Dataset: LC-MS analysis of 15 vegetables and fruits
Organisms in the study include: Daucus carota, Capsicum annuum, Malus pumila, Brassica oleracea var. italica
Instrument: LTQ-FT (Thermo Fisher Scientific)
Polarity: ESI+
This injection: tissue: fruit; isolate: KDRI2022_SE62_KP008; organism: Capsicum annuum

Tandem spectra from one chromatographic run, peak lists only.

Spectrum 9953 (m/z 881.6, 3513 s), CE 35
351.4 [42]
414.5 [37]
424.3 [31]
553.5 [50]
571.5 [71]
572.4 [32]
573.5 [67]
574.5 [94]
591.4 [70]
665.7 [56]
666.5 [53]
683.9 [52]
684.6 [138]
699.7 [32]
700.9 [86]
701.6 [507]
702.6 [999]
704.6 [84]
719.5 [231]
720.6 [289]
863.7 [257]
864.6 [479]

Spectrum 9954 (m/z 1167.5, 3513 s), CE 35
395.3 [287]
411.4 [657]
414.4 [999]
666.2 [612]
715.0 [367]
839.8 [807]
877.9 [760]
900.8 [265]
1003.6 [417]
1021.5 [346]
1105.8 [245]

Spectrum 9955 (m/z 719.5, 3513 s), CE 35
223.1 [50]
241.3 [48]
257.1 [41]
287.1 [45]
335.4 [39]
349.2 [78]
351.3 [42]
367.4 [49]
375.4 [47]
393.5 [52]
415.2 [40]
421.3 [42]
473.4 [84]
521.2 [99]
555.5 [105]
557.6 [60]
573.5 [151]
629.5 [41]
637.5 [79]
665.4 [38]
683.5 [230]
701.6 [999]

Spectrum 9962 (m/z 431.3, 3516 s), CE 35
173.1 [121]
174.9 [82]
189.1 [79]
190.2 [75]
228.2 [73]
230.1 [144]
256.2 [90]
258.3 [188]
267.1 [80]
268.2 [204]
283.3 [98]
284.3 [88]
285.2 [171]
286.2 [335]
302.2 [105]
322.2 [91]
350.3 [78]
368.2 [151]
370.0 [107]
378.1 [262]
396.3 [663]
414.3 [999]

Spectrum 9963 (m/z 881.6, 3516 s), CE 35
430.2 [61]
553.4 [52]
557.3 [54]
571.5 [53]
572.5 [42]
573.5 [111]
591.3 [44]
647.2 [53]
665.5 [69]
682.5 [64]
683.5 [201]
699.8 [48]
700.9 [272]
701.5 [999]
703.5 [49]
718.8 [94]
719.6 [413]
837.4 [60]
844.6 [44]
845.6 [52]
862.4 [109]
863.5 [441]

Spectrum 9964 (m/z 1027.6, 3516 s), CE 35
351.3 [80]
353.3 [100]
377.6 [141]
398.6 [127]
550.3 [191]
576.4 [132]
594.1 [81]
702.2 [999]
703.0 [91]
719.9 [298]
776.6 [80]
831.0 [100]
848.2 [892]
864.7 [557]
866.6 [106]
882.5 [300]
924.0 [160]
952.8 [168]
954.0 [101]
974.7 [243]
1010.5 [548]
1027.9 [161]

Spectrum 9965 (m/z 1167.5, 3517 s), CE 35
365.2 [328]
541.6 [335]
545.6 [187]
585.5 [174]
600.1 [809]
651.2 [334]
662.7 [999]
677.5 [654]
806.6 [160]
897.5 [307]
914.5 [280]
986.8 [297]
998.8 [120]
1004.4 [280]
1020.5 [355]
1123.5 [350]

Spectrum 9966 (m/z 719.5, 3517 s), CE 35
217.2 [190]
249.3 [346]
271.2 [225]
285.2 [265]
297.2 [352]
304.8 [294]
365.2 [268]
375.0 [318]
385.3 [226]
391.6 [280]
399.2 [197]
401.3 [359]
411.4 [738]
459.6 [219]
473.2 [226]
485.5 [336]
557.4 [273]
573.3 [999]
647.0 [224]
648.6 [388]
700.7 [351]
701.6 [682]

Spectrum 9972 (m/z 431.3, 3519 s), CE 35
170.0 [148]
187.0 [124]
189.1 [127]
228.1 [209]
229.4 [148]
230.1 [226]
246.3 [118]
266.3 [118]
267.2 [140]
268.3 [208]
270.4 [155]
283.1 [182]
284.3 [448]
286.3 [471]
298.0 [160]
302.2 [158]
368.3 [134]
387.6 [138]
396.2 [985]
404.2 [132]
413.4 [126]
414.3 [999]

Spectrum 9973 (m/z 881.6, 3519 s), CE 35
393.3 [96]
411.2 [150]
429.3 [109]
554.6 [91]
571.4 [200]
572.7 [94]
573.6 [123]
591.3 [82]
592.4 [150]
665.6 [97]
682.7 [146]
683.6 [117]
699.8 [74]
700.9 [547]
701.6 [999]
703.6 [86]
718.7 [244]
719.6 [404]
844.3 [77]
845.7 [107]
862.4 [362]
863.5 [494]

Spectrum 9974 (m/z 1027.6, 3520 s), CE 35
306.4 [229]
533.3 [312]
536.7 [341]
555.4 [451]
556.7 [268]
608.6 [279]
684.7 [245]
701.7 [741]
702.6 [521]
719.8 [357]
720.8 [502]
776.7 [211]
836.7 [274]
848.4 [446]
866.4 [564]
882.6 [354]
900.4 [259]
984.7 [235]
991.9 [239]
992.7 [421]
1010.4 [999]
1028.0 [293]

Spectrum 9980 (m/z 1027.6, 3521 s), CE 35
363.4 [118]
431.5 [101]
490.3 [153]
529.3 [107]
542.7 [189]
701.3 [440]
704.5 [110]
719.6 [299]
747.2 [98]
771.5 [175]
773.7 [101]
775.3 [158]
798.6 [86]
847.5 [341]
864.9 [139]
865.6 [142]
880.6 [136]
881.5 [366]
973.3 [186]
991.6 [106]
1009.0 [132]
1009.6 [999]

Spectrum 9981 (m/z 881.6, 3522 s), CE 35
279.3 [66]
375.5 [83]
555.3 [64]
557.2 [132]
571.4 [71]
573.1 [198]
573.8 [84]
587.4 [70]
591.3 [125]
639.4 [110]
665.5 [76]
683.4 [211]
701.0 [544]
701.6 [999]
718.7 [137]
719.5 [542]
735.4 [66]
809.2 [90]
844.4 [88]
845.5 [144]
862.3 [270]
863.5 [887]

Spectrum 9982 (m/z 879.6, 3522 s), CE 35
283.1 [95]
305.3 [68]
411.3 [118]
429.3 [149]
431.5 [121]
461.4 [75]
551.4 [77]
553.3 [166]
569.3 [76]
571.4 [232]
589.3 [71]
591.3 [443]
593.3 [74]
655.5 [102]
681.4 [94]
699.5 [895]
715.5 [71]
717.5 [599]
825.5 [72]
842.9 [89]
843.6 [176]
861.5 [999]

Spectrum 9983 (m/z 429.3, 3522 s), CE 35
159.2 [181]
160.8 [247]
199.2 [166]
201.0 [150]
203.0 [127]
209.2 [295]
213.2 [139]
223.1 [244]
224.8 [116]
227.2 [141]
240.9 [128]
249.0 [141]
253.3 [293]
267.2 [167]
281.2 [150]
283.1 [999]
299.2 [250]
333.1 [179]
337.3 [140]
355.4 [129]
393.3 [866]
411.2 [867]

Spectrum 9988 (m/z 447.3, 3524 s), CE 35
189.1 [49]
213.2 [59]
225.1 [60]
227.0 [84]
231.2 [57]
248.9 [63]
255.1 [135]
265.1 [51]
283.2 [195]
285.2 [70]
299.2 [113]
301.1 [302]
315.3 [93]
333.2 [52]
337.1 [63]
349.3 [60]
365.3 [62]
367.3 [74]
385.2 [73]
393.2 [217]
411.2 [407]
429.3 [999]

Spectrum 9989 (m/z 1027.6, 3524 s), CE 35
324.2 [222]
337.0 [268]
420.7 [230]
457.1 [313]
473.0 [206]
479.7 [306]
517.6 [322]
573.1 [245]
648.3 [263]
700.9 [494]
701.6 [834]
745.0 [330]
801.8 [208]
830.0 [206]
847.7 [999]
863.7 [285]
865.1 [329]
865.8 [304]
905.7 [332]
914.7 [294]
1009.5 [831]
1027.6 [498]

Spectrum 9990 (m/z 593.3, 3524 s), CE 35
183.2 [153]
223.1 [117]
229.3 [110]
237.1 [246]
249.8 [225]
253.1 [164]
254.9 [110]
265.1 [600]
301.2 [223]
323.2 [176]
331.2 [127]
341.4 [155]
346.9 [120]
357.0 [174]
390.9 [119]
442.2 [158]
493.2 [120]
505.4 [120]
511.6 [116]
548.3 [277]
549.3 [262]
575.5 [999]

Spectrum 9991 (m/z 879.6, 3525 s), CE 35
265.2 [108]
317.4 [59]
343.1 [74]
351.2 [64]
411.4 [55]
429.3 [237]
431.2 [56]
451.1 [96]
513.4 [56]
553.4 [86]
571.3 [253]
583.3 [70]
587.6 [59]
591.2 [205]
663.4 [79]
681.5 [179]
699.5 [561]
717.5 [402]
733.5 [80]
825.4 [77]
843.5 [114]
861.4 [999]

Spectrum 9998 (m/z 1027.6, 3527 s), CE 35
611.6 [249]
715.3 [161]
745.6 [482]
907.6 [250]
965.2 [162]
983.8 [429]
1009.4 [240]
1027.9 [999]

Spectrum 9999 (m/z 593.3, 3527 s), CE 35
169.1 [198]
173.0 [155]
222.0 [137]
229.2 [256]
236.9 [190]
265.3 [186]
267.3 [102]
287.6 [117]
301.1 [325]
303.3 [200]
309.4 [229]
341.1 [177]
395.2 [211]
413.3 [467]
429.5 [127]
430.1 [335]
431.2 [374]
446.5 [117]
458.3 [103]
521.4 [155]
575.4 [999]
576.5 [103]

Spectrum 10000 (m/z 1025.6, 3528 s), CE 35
419.2 [125]
539.2 [130]
683.2 [60]
737.6 [90]
863.1 [126]
863.9 [416]
877.6 [185]
1026.0 [999]

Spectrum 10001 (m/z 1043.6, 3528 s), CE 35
699.2 [488]
799.5 [488]
999.6 [999]

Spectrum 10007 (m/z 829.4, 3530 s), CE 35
250.3 [324]
293.1 [123]
305.2 [29]
338.1 [34]
355.3 [39]
356.1 [95]
474.2 [342]
509.2 [25]
525.1 [320]
527.2 [999]
723.4 [379]
793.3 [27]
811.3 [138]

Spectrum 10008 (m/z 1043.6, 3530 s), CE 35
999.4 [999]
1044.0 [567]

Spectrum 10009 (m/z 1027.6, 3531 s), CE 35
506.7 [279]
719.1 [303]
743.6 [999]
812.9 [590]

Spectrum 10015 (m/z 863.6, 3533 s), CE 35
265.4 [238]
267.1 [438]
283.2 [204]
285.2 [665]
297.4 [614]
355.1 [226]
413.2 [999]
417.4 [221]
464.0 [180]
555.6 [340]
569.6 [213]
575.3 [501]
655.3 [210]
663.6 [191]
683.0 [472]
683.7 [236]
699.0 [238]
701.5 [836]
714.0 [180]
727.4 [228]
827.9 [179]
845.4 [232]

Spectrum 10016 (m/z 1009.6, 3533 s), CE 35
293.3 [496]
323.3 [357]
343.2 [429]
359.2 [372]
431.5 [487]
465.3 [306]
483.5 [275]
497.7 [248]
499.1 [442]
501.4 [283]
555.8 [248]
559.3 [593]
574.3 [260]
575.1 [350]
639.1 [445]
719.0 [460]
731.4 [321]
829.5 [689]
847.3 [999]
863.5 [758]
949.6 [269]
974.2 [648]

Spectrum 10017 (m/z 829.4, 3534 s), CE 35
250.2 [288]
293.0 [99]
338.1 [63]
355.1 [27]
356.2 [109]
445.9 [22]
474.1 [246]
509.3 [41]
525.3 [598]
527.2 [999]
667.5 [21]
723.3 [321]
767.4 [38]
811.3 [59]

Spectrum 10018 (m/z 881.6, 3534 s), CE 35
293.4 [80]
333.5 [78]
391.2 [89]
544.2 [68]
553.9 [79]
556.3 [143]
572.1 [111]
574.4 [270]
620.3 [67]
622.6 [74]
648.2 [122]
656.7 [81]
666.6 [132]
684.5 [426]
701.5 [114]
702.5 [999]
718.6 [119]
720.4 [361]
828.3 [132]
838.6 [75]
864.5 [709]
881.5 [240]

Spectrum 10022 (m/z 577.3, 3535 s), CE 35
211.2 [107]
213.1 [89]
215.1 [68]
265.1 [118]
266.2 [97]
269.3 [81]
275.3 [95]
285.0 [107]
295.2 [97]
327.2 [77]
351.2 [199]
377.3 [230]
385.4 [72]
395.2 [474]
413.2 [481]
414.4 [155]
429.8 [151]
431.3 [547]
455.4 [84]
523.3 [279]
541.2 [491]
559.2 [999]

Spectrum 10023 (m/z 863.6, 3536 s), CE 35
267.2 [282]
269.3 [101]
271.3 [138]
285.3 [178]
337.2 [116]
395.3 [158]
413.4 [395]
537.6 [103]
555.5 [170]
561.0 [162]
571.5 [106]
573.4 [135]
575.3 [999]
577.4 [192]
683.6 [259]
699.6 [95]
701.6 [478]
727.4 [167]
809.5 [114]
827.6 [260]
845.1 [271]
845.7 [307]

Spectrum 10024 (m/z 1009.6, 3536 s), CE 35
289.0 [294]
331.5 [597]
337.2 [348]
347.3 [341]
365.0 [616]
411.0 [307]
413.4 [526]
417.5 [264]
429.4 [479]
481.5 [365]
517.7 [400]
523.3 [283]
627.5 [541]
665.4 [999]
683.6 [339]
695.7 [555]
701.6 [452]
721.5 [744]
829.8 [767]
863.8 [441]
929.1 [285]
1009.9 [602]

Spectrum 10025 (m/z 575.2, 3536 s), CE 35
201.1 [156]
211.0 [158]
213.1 [135]
227.1 [127]
229.2 [163]
255.1 [140]
265.2 [284]
267.1 [197]
269.3 [145]
285.2 [339]
309.3 [186]
321.3 [168]
351.1 [119]
359.2 [147]
375.2 [119]
393.3 [400]
395.4 [142]
411.4 [259]
413.3 [999]
429.2 [501]
539.3 [351]
557.4 [800]

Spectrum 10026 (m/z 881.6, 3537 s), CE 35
378.5 [107]
553.5 [73]
554.5 [57]
555.5 [57]
557.5 [64]
571.6 [70]
574.3 [115]
590.6 [55]
594.2 [56]
616.1 [63]
666.4 [136]
683.7 [105]
684.4 [380]
701.5 [646]
702.4 [999]
718.8 [68]
719.6 [273]
720.5 [305]
845.7 [108]
846.5 [192]
863.5 [318]
864.6 [472]

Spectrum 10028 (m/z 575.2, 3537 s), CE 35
183.1 [121]
196.9 [115]
214.9 [125]
225.0 [117]
227.2 [242]
229.2 [178]
237.2 [115]
267.3 [280]
269.1 [116]
283.1 [164]
285.2 [137]
299.3 [161]
335.4 [129]
359.1 [147]
375.2 [147]
393.4 [220]
411.3 [207]
413.4 [999]
425.3 [124]
429.3 [504]
439.3 [141]
557.3 [311]

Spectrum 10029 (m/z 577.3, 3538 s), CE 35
215.1 [142]
257.2 [274]
267.3 [236]
281.2 [140]
283.2 [155]
284.4 [180]
285.4 [144]
323.2 [145]
331.2 [146]
351.3 [215]
377.1 [235]
394.7 [186]
395.4 [290]
411.2 [162]
413.1 [708]
414.4 [358]
430.5 [216]
431.3 [591]
523.2 [175]
541.3 [818]
558.4 [420]
559.4 [999]

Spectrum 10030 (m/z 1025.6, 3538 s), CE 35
301.2 [410]
405.1 [254]
407.2 [336]
413.5 [725]
421.1 [284]
431.6 [243]
499.4 [300]
555.3 [238]
575.4 [369]
577.4 [343]
639.4 [429]
681.3 [291]
683.6 [342]
701.4 [389]
715.4 [260]
737.4 [378]
783.3 [330]
861.8 [300]
863.8 [347]
879.4 [304]
989.8 [254]
1007.5 [999]

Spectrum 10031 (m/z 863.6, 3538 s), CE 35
255.3 [145]
267.2 [372]
269.3 [170]
271.2 [139]
285.2 [211]
319.3 [125]
395.3 [123]
413.3 [602]
417.2 [151]
499.6 [131]
555.5 [176]
573.3 [250]
575.4 [999]
577.3 [176]
683.0 [154]
683.7 [323]
699.6 [190]
701.5 [854]
713.5 [219]
717.5 [141]
727.4 [164]
845.5 [845]

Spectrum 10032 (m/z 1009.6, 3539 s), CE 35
320.9 [384]
362.9 [302]
387.5 [466]
401.3 [500]
413.5 [895]
415.4 [670]
417.5 [633]
423.4 [482]
479.5 [426]
525.6 [999]
539.2 [468]
549.2 [312]
559.7 [384]
573.8 [474]
583.4 [330]
627.5 [509]
647.2 [354]
683.3 [383]
684.0 [552]
709.5 [413]
847.6 [472]
863.7 [329]

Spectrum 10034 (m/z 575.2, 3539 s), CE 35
201.1 [217]
207.0 [150]
211.2 [147]
227.1 [224]
229.3 [228]
255.3 [166]
257.3 [194]
267.1 [325]
277.3 [238]
283.2 [278]
285.2 [395]
309.3 [187]
319.2 [203]
337.4 [163]
393.4 [342]
411.3 [815]
413.3 [999]
429.3 [313]
495.3 [164]
539.3 [178]
556.3 [158]
557.4 [819]

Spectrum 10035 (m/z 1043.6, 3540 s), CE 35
443.5 [185]
447.5 [156]
537.6 [296]
551.7 [156]
642.7 [292]
655.6 [151]
681.6 [393]
699.3 [158]
700.0 [244]
701.7 [152]
717.4 [919]
735.4 [175]
760.9 [338]
798.9 [181]
845.3 [470]
863.5 [912]
879.5 [267]
881.4 [999]
907.4 [165]
969.3 [739]
999.6 [360]
1025.5 [574]

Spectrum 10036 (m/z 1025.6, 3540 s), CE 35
299.2 [166]
328.0 [277]
358.9 [142]
403.2 [306]
415.4 [265]
423.1 [208]
575.2 [145]
601.1 [208]
637.7 [216]
674.1 [196]
681.5 [217]
683.6 [172]
699.6 [334]
701.7 [252]
737.3 [415]
769.4 [239]
845.4 [450]
863.4 [794]
879.5 [999]
935.6 [160]
988.1 [144]
1007.4 [539]

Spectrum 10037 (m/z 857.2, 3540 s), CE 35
271.9 [151]
280.1 [106]
339.3 [114]
347.3 [101]
409.3 [127]
411.4 [108]
429.3 [309]
431.3 [96]
445.3 [99]
475.7 [122]
554.3 [140]
573.2 [101]
591.6 [287]
595.2 [154]
677.3 [289]
694.8 [243]
695.5 [195]
699.2 [126]
768.2 [172]
821.1 [479]
839.1 [999]
857.0 [182]

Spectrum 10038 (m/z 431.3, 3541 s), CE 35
141.9 [136]
145.3 [114]
149.1 [163]
173.0 [224]
198.4 [169]
209.3 [106]
213.1 [157]
258.6 [112]
280.5 [322]
282.2 [237]
285.1 [427]
286.5 [146]
291.1 [212]
297.2 [100]
301.5 [160]
315.3 [120]
369.2 [96]
378.2 [83]
389.0 [162]
401.5 [83]
413.0 [254]
414.1 [999]

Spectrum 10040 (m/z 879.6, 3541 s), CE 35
265.3 [50]
283.1 [116]
301.2 [94]
375.3 [59]
387.4 [68]
429.3 [301]
431.3 [57]
451.2 [48]
551.2 [44]
553.5 [143]
571.4 [330]
573.4 [69]
591.2 [379]
655.6 [46]
663.5 [84]
681.0 [58]
681.6 [122]
699.5 [593]
715.4 [66]
717.4 [494]
843.6 [84]
861.5 [999]

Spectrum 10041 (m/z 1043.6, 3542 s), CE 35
409.2 [190]
494.5 [151]
513.5 [116]
515.5 [174]
550.5 [158]
554.5 [235]
636.6 [245]
700.4 [189]
717.5 [148]
718.6 [848]
735.4 [195]
736.4 [293]
798.8 [202]
826.1 [204]
864.4 [361]
879.4 [359]
880.6 [222]
897.7 [149]
898.4 [163]
1008.1 [157]
1008.7 [187]
1026.5 [999]

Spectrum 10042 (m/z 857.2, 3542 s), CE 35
247.1 [196]
299.1 [102]
370.3 [116]
375.7 [115]
391.5 [138]
411.1 [143]
427.3 [174]
428.7 [203]
429.4 [286]
445.3 [153]
549.1 [111]
554.7 [124]
573.4 [167]
579.5 [195]
591.3 [141]
604.5 [245]
677.4 [119]
695.2 [155]
813.3 [100]
821.3 [227]
838.6 [380]
839.3 [999]

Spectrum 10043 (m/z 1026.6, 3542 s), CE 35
389.3 [138]
393.4 [130]
429.3 [236]
557.4 [111]
575.3 [125]
579.8 [142]
664.5 [145]
700.6 [186]
702.4 [204]
737.3 [395]
738.4 [252]
810.5 [128]
846.0 [125]
846.8 [126]
861.8 [306]
862.5 [118]
864.5 [282]
879.5 [512]
880.5 [694]
990.6 [122]
1007.2 [153]
1008.5 [999]

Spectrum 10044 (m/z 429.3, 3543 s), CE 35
159.1 [157]
160.9 [136]
173.1 [156]
185.1 [96]
187.1 [119]
199.2 [91]
213.1 [89]
227.1 [216]
229.2 [213]
253.2 [137]
255.1 [386]
265.2 [163]
281.2 [202]
283.2 [927]
299.1 [139]
347.2 [100]
349.2 [99]
365.3 [285]
367.3 [137]
375.2 [131]
393.3 [391]
411.2 [999]

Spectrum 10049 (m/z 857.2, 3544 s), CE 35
273.4 [87]
281.2 [139]
311.2 [97]
343.3 [156]
349.1 [121]
404.3 [100]
415.3 [102]
427.5 [195]
429.3 [320]
432.4 [124]
519.7 [107]
541.3 [100]
554.3 [101]
555.2 [82]
591.2 [453]
605.3 [90]
657.4 [274]
659.5 [98]
677.4 [366]
695.4 [313]
821.2 [169]
839.3 [999]

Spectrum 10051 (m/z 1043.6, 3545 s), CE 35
432.4 [102]
546.5 [115]
586.6 [140]
620.7 [136]
678.7 [124]
682.6 [156]
699.3 [350]
700.6 [183]
702.7 [221]
717.8 [277]
718.6 [343]
735.6 [109]
828.3 [254]
846.6 [176]
863.8 [375]
864.7 [167]
879.8 [162]
882.4 [298]
898.6 [205]
1008.4 [245]
1026.5 [999]
1027.7 [130]

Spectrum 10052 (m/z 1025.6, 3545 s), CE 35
429.5 [347]
554.8 [196]
590.9 [287]
681.6 [257]
682.5 [201]
700.5 [203]
717.4 [309]
718.4 [246]
737.6 [250]
738.3 [226]
827.5 [429]
845.6 [273]
846.5 [335]
861.6 [188]
863.7 [316]
864.7 [197]
879.7 [740]
880.6 [411]
989.5 [254]
990.5 [404]
1007.5 [548]
1008.6 [999]

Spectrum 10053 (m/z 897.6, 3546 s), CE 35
283.2 [79]
295.1 [60]
309.2 [74]
459.4 [59]
475.6 [85]
493.6 [51]
497.7 [63]
513.4 [97]
523.2 [44]
569.4 [138]
571.5 [188]
587.5 [50]
637.5 [107]
663.6 [53]
671.5 [47]
681.5 [138]
699.3 [552]
717.4 [999]
733.4 [48]
735.4 [385]
861.4 [223]
879.4 [551]

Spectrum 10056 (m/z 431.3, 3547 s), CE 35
149.0 [348]
173.0 [175]
187.1 [160]
189.2 [239]
201.1 [195]
211.2 [136]
229.2 [174]
231.1 [158]
255.0 [238]
257.3 [378]
265.3 [157]
267.2 [202]
283.2 [488]
285.3 [999]
295.1 [190]
351.4 [157]
367.2 [163]
369.4 [183]
377.3 [159]
395.2 [585]
412.3 [166]
413.2 [982]

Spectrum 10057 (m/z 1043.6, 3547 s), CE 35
470.3 [157]
552.7 [196]
595.4 [171]
700.5 [711]
701.6 [210]
717.3 [535]
718.4 [593]
736.5 [169]
746.4 [163]
828.4 [207]
844.3 [131]
846.4 [154]
862.8 [127]
863.6 [281]
864.7 [272]
880.7 [232]
882.0 [142]
898.3 [224]
944.7 [150]
987.0 [153]
1008.7 [284]
1026.4 [999]

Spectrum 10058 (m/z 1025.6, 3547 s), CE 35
393.3 [268]
413.2 [316]
414.4 [282]
429.2 [374]
571.6 [216]
575.2 [401]
576.4 [215]
699.4 [419]
717.6 [329]
718.6 [229]
738.3 [232]
845.5 [292]
846.5 [398]
861.2 [332]
862.5 [230]
863.6 [290]
864.5 [332]
879.4 [999]
880.5 [694]
989.3 [280]
1007.5 [862]
1008.4 [918]

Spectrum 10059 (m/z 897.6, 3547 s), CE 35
323.2 [42]
331.6 [45]
335.1 [45]
349.1 [44]
469.4 [43]
553.4 [42]
571.2 [112]
587.5 [42]
605.4 [55]
613.6 [66]
637.3 [58]
663.4 [111]
681.5 [181]
699.5 [414]
717.0 [94]
717.6 [999]
735.4 [346]
843.4 [44]
853.4 [57]
861.4 [134]
878.9 [63]
879.6 [659]

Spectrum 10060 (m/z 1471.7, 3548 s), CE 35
726.1 [437]
1041.5 [465]
1339.8 [999]
1471.5 [554]

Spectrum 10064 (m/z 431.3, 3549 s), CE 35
149.1 [149]
159.0 [106]
173.1 [134]
183.1 [98]
189.1 [201]
201.1 [105]
227.1 [152]
229.1 [149]
255.3 [147]
257.1 [246]
265.2 [153]
267.2 [316]
283.2 [248]
284.6 [102]
285.3 [542]
339.3 [101]
349.3 [99]
367.3 [157]
369.2 [233]
377.3 [169]
395.2 [671]
413.3 [999]

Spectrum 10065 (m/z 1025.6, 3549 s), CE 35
355.2 [187]
413.1 [256]
483.5 [367]
571.6 [213]
592.8 [203]
646.2 [186]
647.6 [342]
699.6 [300]
700.5 [286]
701.6 [999]
719.5 [351]
738.4 [200]
845.7 [209]
846.6 [208]
847.5 [468]
864.5 [491]
865.6 [282]
880.8 [938]
881.5 [436]
991.5 [190]
1008.6 [869]
1009.6 [899]

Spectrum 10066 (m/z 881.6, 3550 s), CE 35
411.3 [101]
429.2 [156]
430.2 [123]
435.2 [113]
571.4 [100]
572.5 [143]
573.6 [112]
591.1 [215]
592.3 [169]
632.9 [94]
682.4 [169]
683.5 [287]
700.6 [528]
701.5 [999]
717.3 [133]
718.5 [355]
719.6 [236]
734.5 [110]
844.6 [192]
845.4 [187]
862.5 [726]
863.5 [552]

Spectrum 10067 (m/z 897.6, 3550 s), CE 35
391.5 [50]
415.6 [57]
419.2 [57]
431.3 [51]
475.4 [68]
551.6 [63]
569.4 [87]
571.5 [84]
587.5 [78]
635.4 [58]
655.8 [60]
663.5 [64]
673.9 [70]
679.7 [51]
681.4 [99]
699.5 [393]
717.0 [84]
717.6 [999]
735.4 [216]
843.5 [61]
861.4 [292]
879.5 [800]
